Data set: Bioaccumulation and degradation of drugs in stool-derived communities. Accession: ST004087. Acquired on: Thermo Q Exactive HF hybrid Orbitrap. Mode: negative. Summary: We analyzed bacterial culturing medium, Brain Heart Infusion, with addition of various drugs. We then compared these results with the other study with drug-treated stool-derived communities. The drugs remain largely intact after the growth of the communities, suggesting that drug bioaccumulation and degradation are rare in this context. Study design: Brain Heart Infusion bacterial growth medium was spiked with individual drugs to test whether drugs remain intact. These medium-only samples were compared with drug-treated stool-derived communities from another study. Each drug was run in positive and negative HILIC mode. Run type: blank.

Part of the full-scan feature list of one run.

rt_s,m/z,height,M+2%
20,231.9316,5.4e6,-
20,187.9415,1.2e6,-
20,299.9193,9.4e5,-
20,173.9257,7.3e5,-
20,144.9228,6.9e5,-
20,232.9312,5.5e5,-
20,362.8758,4.0e5,-
21,240.9109,7.0e5,-
21,258.9161,2.4e5,-
21,386.8416,3.5e5,15
21,135.9703,2.6e5,-
21,180.8992,2.5e5,-
21,162.8385,2.3e5,-
22,587.3831,5.8e5,-
22,336.8591,4.4e5,-
22,160.8414,2.5e5,-
22,220.1467,3.6e5,-
22,233.1545,5.9e5,-
22,603.3786,2.9e5,-
23,567.3919,1.0e6,-
23,365.2159,9.1e5,-
23,239.1289,5.2e5,-
23,381.2109,4.4e5,-
23,423.3849,2.5e5,-
23,339.2906,8.9e5,-
23,381.3378,4.8e5,-
24,297.2436,1.7e6,-
24,61.9874,1.1e6,-
24,393.2782,8.4e5,31
24,547.0167,8.1e5,-
24,325.2386,6.8e5,-
24,265.1482,5.1e5,-
24,545.0188,4.2e5,-
24,339.2543,3.8e5,-
24,549.0148,3.7e5,-
24,353.2700,3.6e5,-
24,502.2237,3.3e5,-
24,311.2594,3.2e5,-
24,695.5658,3.1e5,-
24,467.3745,2.7e5,-
